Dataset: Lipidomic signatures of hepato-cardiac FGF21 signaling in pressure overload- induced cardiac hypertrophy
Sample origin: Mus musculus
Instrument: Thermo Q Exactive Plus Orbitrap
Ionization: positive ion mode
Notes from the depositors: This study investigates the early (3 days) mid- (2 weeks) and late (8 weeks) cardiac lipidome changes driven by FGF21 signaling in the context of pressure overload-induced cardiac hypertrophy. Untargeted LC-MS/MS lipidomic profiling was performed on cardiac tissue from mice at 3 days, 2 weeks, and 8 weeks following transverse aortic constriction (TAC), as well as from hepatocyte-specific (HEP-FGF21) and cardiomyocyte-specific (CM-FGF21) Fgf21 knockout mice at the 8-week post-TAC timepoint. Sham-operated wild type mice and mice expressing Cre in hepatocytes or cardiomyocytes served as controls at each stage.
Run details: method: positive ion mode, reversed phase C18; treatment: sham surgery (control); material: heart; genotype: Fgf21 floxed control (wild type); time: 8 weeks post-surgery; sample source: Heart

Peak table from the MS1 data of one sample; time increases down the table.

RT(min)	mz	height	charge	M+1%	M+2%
8.28	1031.754	4.0e5	-	-	-
8.32	919.653	5.7e5	-	-	-
8.32	685.625	4.9e5	-	-	-
8.35	933.670	4.1e5	-	-	-
8.38	771.611	4.4e5	-	-	-
8.42	776.561	1.2e6	1	56	-
8.42	702.545	1.1e6	-	-	-
8.45	692.524	1.3e6	-	-	-
8.45	738.545	7.3e5	-	-	-
8.45	152.071	3.8e5	-	-	-
8.48	862.633	1.4e6	1	65	-
8.48	162.112	6.1e5	-	-	-
8.48	848.599	6.0e5	-	-	-
8.48	220.133	5.6e5	-	-	-
8.48	304.238	4.3e5	-	-	-
8.51	192.138	1.0e6	-	-	-
8.51	832.584	7.2e5	-	-	-
8.51	245.194	5.5e5	-	-	-
8.51	170.165	4.8e5	-	-	-
8.51	213.168	4.8e5	-	-	-
8.51	294.181	4.7e5	-	-	-
8.51	275.212	4.6e5	-	-	-
8.54	764.560	1.0e6	-	-	-
8.54	291.254	5.1e5	-	-	-
8.54	180.158	4.4e5	-	-	-
8.54	212.148	4.0e5	-	-	-
8.57	152.144	5.2e5	-	-	-
8.57	281.222	4.9e5	-	-	-
8.57	250.155	4.9e5	-	-	-
8.57	185.201	4.8e5	-	-	-
8.60	322.213	5.2e5	-	-	-
8.60	220.153	5.0e5	-	-	-
8.60	396.332	4.7e5	-	-	-
8.64	249.179	5.5e5	-	-	-
8.67	749.591	6.5e5	-	-	-
8.67	279.237	5.1e5	-	-	-
8.70	208.153	4.8e5	-	-	-
8.70	253.210	4.5e5	-	-	-
8.74	285.237	4.5e5	-	-	-
8.77	162.112	5.9e5	-	-	-
8.77	314.223	5.5e5	-	-	-
8.80	804.570	1.0e6	-	-	-
8.80	792.590	6.1e5	-	-	-
8.80	837.601	5.6e5	-	-	-
8.80	218.154	4.9e5	-	-	-
8.80	200.184	4.8e5	-	-	-
8.80	275.212	4.8e5	-	-	-
8.83	752.561	9.7e5	-	-	-
8.83	680.481	9.1e5	-	-	-
8.86	791.541	6.9e5	-	-	-
8.86	307.202	4.1e5	-	-	-
8.89	341.305	1.2e6	-	-	-
8.89	782.570	6.6e5	-	-	-
8.96	790.537	1.3e6	-	-	-
8.99	909.671	1.1e6	-	-	-
8.99	983.877	7.3e5	-	-	-
8.99	638.609	7.0e5	-	-	-
8.99	208.153	5.5e5	-	-	-
8.99	183.121	5.4e5	-	-	-
8.99	152.127	4.7e5	-	-	-
9.02	291.207	5.7e5	-	-	-
9.05	220.153	5.5e5	-	-	-
9.05	185.201	5.4e5	-	-	-
9.05	285.237	4.6e5	-	-	-
9.08	222.168	8.0e5	-	-	-
9.08	152.144	5.1e5	-	-	-
9.12	796.623	1.2e6	-	-	-
9.12	304.238	5.3e5	-	-	-
9.12	213.168	5.2e5	-	-	-
9.12	291.254	4.9e5	-	-	-
9.12	281.222	4.9e5	-	-	-
9.12	241.166	4.6e5	-	-	-
9.12	293.186	4.4e5	-	-	-
9.15	319.249	4.5e5	-	-	-
9.17	283.202	4.8e5	-	-	-
9.17	202.180	4.3e5	-	-	-
9.21	283.213	5.4e5	-	-	-
9.24	162.112	6.4e5	-	-	-
9.27	603.535	1.1e6	-	-	-
9.27	790.612	1.0e6	1	53	-
9.30	200.184	5.4e5	-	-	-
9.34	526.294	1.0e6	-	-	-
9.34	1098.976	5.6e5	-	-	-
9.34	161.116	5.4e5	-	-	-
9.37	508.283	1.2e6	-	-	-
9.37	966.707	6.1e5	-	-	-
9.40	782.571	1.3e6	-	-	-
9.40	904.691	6.0e5	-	-	-
9.40	817.723	5.6e5	-	-	-
9.43	667.636	8.5e5	-	-	-
9.43	321.254	5.1e5	-	-	-
9.43	293.197	4.9e5	-	-	-
9.46	213.124	5.1e5	-	-	-
9.49	921.671	6.0e5	-	-	-
9.49	771.612	5.8e5	-	-	-
9.49	322.213	5.4e5	-	-	-
9.52	213.168	4.8e5	-	-	-
9.55	285.334	5.8e5	-	-	-
9.55	249.179	5.6e5	-	-	-
9.55	262.200	5.0e5	-	-	-
9.55	218.154	4.8e5	-	-	-
9.59	261.242	5.1e5	-	-	-
9.62	211.192	1.1e6	-	-	-
9.62	209.184	6.0e5	-	-	-
9.62	152.144	6.0e5	-	-	-
9.62	173.108	5.3e5	-	-	-
9.62	340.394	5.0e5	-	-	-
9.62	178.108	4.6e5	-	-	-
9.65	162.112	7.3e5	-	-	-
9.65	161.116	5.4e5	-	-	-
9.68	180.113	5.5e5	-	-	-
9.68	265.210	5.1e5	-	-	-
9.68	317.234	4.8e5	-	-	-
9.68	268.238	4.8e5	-	-	-
9.68	320.281	4.8e5	-	-	-
9.68	228.150	4.7e5	-	-	-
9.71	557.399	4.6e5	-	-	-
9.74	754.576	5.6e5	-	-	-
9.74	208.153	4.6e5	-	-	-
9.77	190.159	6.6e5	-	-	-
9.80	202.119	5.8e5	-	-	-
9.84	293.186	5.1e5	-	-	-
9.84	230.186	4.6e5	-	-	-
9.87	269.176	6.0e5	-	-	-
9.87	185.201	6.0e5	-	-	-
9.87	262.155	4.9e5	-	-	-
9.87	307.213	4.3e5	-	-	-
9.90	816.552	1.4e6	1	54	-
9.90	909.671	1.2e6	1	59	-
9.90	684.557	1.2e6	-	-	-
9.99	822.638	8.3e5	-	-	-
9.99	820.586	7.7e5	-	-	-
9.99	200.184	4.7e5	-	-	-
9.99	183.157	4.7e5	-	-	-
9.99	275.175	4.6e5	-	-	-
10.02	178.086	5.4e5	-	-	-
10.09	867.660	1.4e6	1	52	-
10.09	774.542	1.4e6	1	46	-
10.09	223.155	5.1e5	-	-	-
10.12	880.621	4.8e5	-	-	-
10.12	238.107	4.8e5	-	-	-
10.15	888.649	6.2e5	-	-	-
10.15	290.186	5.8e5	-	-	-
10.15	162.112	5.7e5	-	-	-
10.15	262.199	5.4e5	-	-	-
10.15	152.126	5.0e5	-	-	-
10.15	283.238	4.5e5	-	-	-
10.15	245.176	4.5e5	-	-	-
10.18	275.187	4.9e5	-	-	-
10.18	230.186	4.9e5	-	-	-
10.18	265.166	4.6e5	-	-	-
10.22	893.675	8.2e5	-	-	-
10.22	293.245	5.4e5	-	-	-
10.22	317.234	5.3e5	-	-	-
10.25	800.558	7.6e5	-	-	-
10.25	307.213	5.3e5	-	-	-
10.25	282.218	4.9e5	-	-	-
10.25	163.087	4.8e5	-	-	-
10.25	162.103	4.7e5	-	-	-
10.25	212.148	4.4e5	-	-	-
10.28	790.576	9.0e5	-	-	-
10.28	262.155	5.3e5	-	-	-
10.28	241.166	4.5e5	-	-	-
10.31	245.194	4.9e5	-	-	-
10.34	178.086	4.9e5	-	-	-
10.40	285.334	5.6e5	-	-	-
10.43	820.586	8.5e5	-	-	-
10.43	331.249	4.6e5	-	-	-
10.47	396.332	4.9e5	-	-	-
10.50	806.570	4.6e5	-	-	-
10.50	285.181	4.6e5	-	-	-
10.50	202.180	4.4e5	-	-	-
10.56	843.660	1.2e6	-	-	-
10.56	750.542	6.2e5	-	-	-
10.59	162.112	6.2e5	-	-	-
10.62	183.157	5.1e5	-	-	-
10.62	170.137	4.9e5	-	-	-
10.65	758.571	8.8e5	-	-	-
10.65	850.633	7.7e5	-	-	-
10.65	660.557	7.6e5	-	-	-
10.68	340.394	5.5e5	-	-	-
10.68	573.441	4.3e5	-	-	-
10.68	307.202	4.1e5	-	-	-
10.75	268.238	5.2e5	-	-	-
10.75	262.199	4.8e5	-	-	-
10.81	331.249	4.6e5	-	-	-
10.84	307.249	5.5e5	-	-	-
10.87	224.187	4.7e5	-	-	-
10.90	263.195	4.5e5	-	-	-
10.93	178.108	5.7e5	-	-	-
10.93	265.210	5.2e5	-	-	-
10.93	236.212	4.7e5	-	-	-
10.96	661.494	4.7e5	-	-	-
10.96	159.113	4.5e5	-	-	-
10.96	228.150	4.3e5	-	-	-
11.00	304.202	5.6e5	-	-	-
11.00	239.158	5.2e5	-	-	-
11.00	197.184	4.1e5	-	-	-
11.03	705.520	4.5e5	-	-	-
11.06	864.650	6.3e5	-	-	-
11.06	283.238	4.5e5	-	-	-
11.06	295.261	4.4e5	-	-	-
11.09	162.112	6.5e5	-	-	-
11.09	293.197	5.2e5	-	-	-
11.12	880.622	4.8e5	-	-	-
11.12	230.187	4.6e5	-	-	-
11.18	320.281	5.0e5	-	-	-
11.24	340.394	4.7e5	-	-	-
11.24	256.191	4.5e5	-	-	-
11.27	160.097	5.1e5	-	-	-
11.31	283.202	4.7e5	-	-	-
11.34	754.576	8.4e5	-	-	-
11.34	197.202	6.8e5	-	-	-
11.34	244.202	6.7e5	-	-	-
11.34	239.158	5.5e5	-	-	-
11.34	293.186	5.4e5	-	-	-
11.34	238.107	5.0e5	-	-	-
11.34	228.134	4.9e5	-	-	-
11.34	307.202	4.3e5	-	-	-
11.37	761.655	1.1e6	-	-	-
11.40	209.201	5.0e5	-	-	-
11.40	307.213	4.7e5	-	-	-
11.43	281.222	5.1e5	-	-	-
11.46	222.150	1.2e6	-	-	-
11.46	242.206	6.9e5	-	-	-
11.46	861.671	6.7e5	-	-	-
11.46	291.254	6.7e5	-	-	-
11.46	253.239	6.1e5	-	-	-
11.49	768.553	6.4e5	-	-	-
11.49	840.649	5.7e5	-	-	-
11.49	317.234	5.5e5	-	-	-
11.49	321.254	4.9e5	-	-	-
11.49	242.150	4.3e5	-	-	-
11.49	187.108	4.1e5	-	-	-
11.52	772.586	8.9e5	-	-	-
11.55	661.494	4.2e5	-	-	-
11.62	241.166	4.8e5	-	-	-
11.62	254.150	4.8e5	-	-	-
11.65	224.187	5.0e5	-	-	-
11.65	231.161	3.8e5	-	-	-
11.68	228.150	4.6e5	-	-	-
11.71	796.586	1.1e6	1	46	-
11.74	799.670	1.4e6	1	52	-
11.77	320.281	5.1e5	-	-	-
11.77	295.260	4.7e5	-	-	-
11.77	313.212	4.2e5	-	-	-
11.80	831.696	9.0e5	-	-	-
11.80	795.636	8.8e5	-	-	-
11.80	184.074	6.0e5	-	-	-
11.80	198.197	5.1e5	-	-	-
11.80	308.197	4.2e5	-	-	-
11.83	259.165	3.8e5	-	-	-
11.86	304.202	4.7e5	-	-	-
11.86	159.121	4.1e5	-	-	-
11.93	171.113	5.4e5	-	-	-
11.93	212.148	4.9e5	-	-	-
11.93	285.334	4.8e5	-	-	-
11.93	280.238	4.3e5	-	-	-
11.93	221.201	4.1e5	-	-	-
12.02	233.129	4.5e5	-	-	-
12.05	181.145	4.4e5	-	-	-
12.11	543.383	4.5e5	-	-	-
12.14	269.176	5.8e5	-	-	-
12.14	282.218	5.3e5	-	-	-
12.14	162.103	4.0e5	-	-	-
12.18	162.113	6.9e5	-	-	-
12.21	183.157	4.6e5	-	-	-
12.21	705.520	4.5e5	-	-	-
12.23	830.607	1.4e6	1	54	-
12.23	661.494	5.7e5	-	-	-
12.23	241.166	4.8e5	-	-	-
12.23	252.179	4.7e5	-	-	-
12.23	772.623	4.6e5	-	-	-
12.23	230.186	4.5e5	-	-	-
12.23	617.467	3.9e5	-	-	-
12.27	255.182	6.8e5	-	-	-
12.27	216.171	3.9e5	-	-	-
12.30	826.573	1.4e6	1	49	-
12.30	919.691	5.8e5	-	-	-
12.30	252.182	5.6e5	-	-	-
12.30	178.087	4.9e5	-	-	-
12.33	253.222	6.4e5	-	-	-
12.36	284.197	4.4e5	-	-	-
12.39	340.394	4.7e5	-	-	-
12.39	295.260	4.4e5	-	-	-
12.39	280.238	4.3e5	-	-	-
12.42	157.097	4.1e5	-	-	-
12.45	261.215	6.2e5	-	-	-
12.45	279.182	4.8e5	-	-	-
12.51	748.623	8.7e5	1	58	-
12.51	236.212	5.0e5	-	-	-
12.51	285.181	4.6e5	-	-	-
12.51	880.622	4.3e5	-	-	-
12.57	265.210	4.6e5	-	-	-
12.61	319.261	4.7e5	-	-	-
12.61	178.086	4.6e5	-	-	-
12.64	157.170	7.1e5	-	-	-
12.64	209.201	4.6e5	-	-	-
12.64	308.197	3.9e5	-	-	-
12.70	209.176	5.9e5	-	-	-
12.70	265.166	4.7e5	-	-	-
12.70	181.145	4.2e5	-	-	-
12.70	321.254	4.2e5	-	-	-
12.73	686.573	1.1e6	-	-	-
12.73	704.560	5.7e5	-	-	-
12.73	254.150	4.9e5	-	-	-
12.73	310.224	4.7e5	-	-	-
12.73	197.184	4.0e5	-	-	-
12.76	223.155	4.7e5	-	-	-
12.76	193.097	4.6e5	-	-	-
12.76	198.197	4.1e5	-	-	-
12.82	183.157	5.7e5	-	-	-
12.82	152.127	4.7e5	-	-	-
12.82	263.195	4.4e5	-	-	-
12.82	221.201	4.1e5	-	-	-
12.85	211.156	3.9e5	-	-	-
12.88	202.119	5.5e5	-	-	-
12.95	152.071	4.4e5	-	-	-
12.95	245.176	4.3e5	-	-	-
13.01	261.242	5.8e5	-	-	-
13.01	280.238	4.3e5	-	-	-
13.04	543.384	8.1e5	-	-	-
13.04	245.194	5.3e5	-	-	-
13.04	317.234	5.2e5	-	-	-
13.04	242.150	4.5e5	-	-	-
13.07	396.332	7.1e5	-	-	-
13.07	529.415	6.1e5	-	-	-
13.07	256.191	6.0e5	-	-	-
13.07	331.249	5.3e5	-	-	-
13.07	924.648	5.1e5	-	-	-
13.13	590.427	6.1e5	-	-	-
13.20	340.394	1.1e6	-	-	-
13.20	666.641	7.6e5	-	-	-
13.20	152.127	6.2e5	-	-	-
13.20	388.394	6.1e5	-	-	-
13.23	1098.977	6.0e5	-	-	-
13.26	307.213	6.1e5	-	-	-
13.26	275.187	5.8e5	-	-	-
13.29	642.631	1.0e6	-	-	-
13.29	801.728	9.3e5	-	-	-
13.29	788.619	8.6e5	-	-	-
13.29	834.602	8.6e5	-	-	-
13.29	806.571	7.4e5	-	-	-
13.29	319.261	6.4e5	-	-	-
13.29	228.150	6.0e5	-	-	-
13.29	163.087	5.5e5	-	-	-
13.35	162.113	1.1e6	-	-	-
13.35	281.222	7.0e5	-	-	-
13.35	283.238	6.2e5	-	-	-
13.38	800.725	1.4e6	-	-	-
13.38	213.124	6.3e5	-	-	-
13.41	983.877	9.7e5	1	74	-
13.41	338.342	6.7e5	-	-	-
13.41	252.179	5.3e5	-	-	-
13.47	208.153	7.5e5	-	-	-
13.47	284.197	6.0e5	-	-	-
13.53	228.150	6.2e5	-	-	-
13.56	685.625	1.0e6	-	-	-
13.56	178.086	6.5e5	-	-	-
13.56	193.161	5.7e5	-	-	-
13.56	321.254	5.7e5	-	-	-
13.56	236.212	5.6e5	-	-	-
13.62	236.140	5.2e5	-	-	-
13.65	816.720	6.8e5	-	-	-
13.65	283.202	6.6e5	-	-	-
13.68	173.108	6.8e5	-	-	-
13.68	308.197	5.8e5	-	-	-
13.71	780.561	5.6e5	-	-	-
13.74	749.546	8.1e5	-	-	-
13.74	183.157	6.3e5	-	-	-
13.81	844.681	7.9e5	-	-	-
13.81	159.113	5.6e5	-	-	-
13.84	638.609	1.1e6	-	-	-
13.84	293.245	5.9e5	-	-	-
13.87	171.113	6.2e5	-	-	-
13.90	722.528	7.4e5	-	-	-
13.90	699.256	6.8e5	-	-	-
13.90	193.097	5.8e5	-	-	-
13.90	188.165	5.7e5	-	-	-
13.93	663.455	9.8e5	-	-	-
13.93	155.155	6.8e5	-	-	-
13.96	266.198	8.0e5	-	-	-
13.96	183.121	7.4e5	-	-	-
13.96	228.134	6.6e5	-	-	-
13.99	185.201	7.2e5	-	-	-
13.99	272.212	6.4e5	-	-	-
13.99	256.191	5.9e5	-	-	-
13.99	252.179	5.7e5	-	-	-
14.08	310.212	5.4e5	-	-	-
14.11	242.150	6.6e5	-	-	-
14.11	313.212	5.1e5	-	-	-
14.14	285.181	7.8e5	-	-	-
14.23	222.168	1.2e6	-	-	-
14.23	200.184	7.5e5	-	-	-
14.23	187.123	7.5e5	-	-	-
14.23	236.212	7.1e5	-	-	-
14.23	317.245	6.9e5	-	-	-
14.23	211.156	6.9e5	-	-	-
14.23	396.332	6.8e5	-	-	-
14.23	279.182	6.4e5	-	-	-
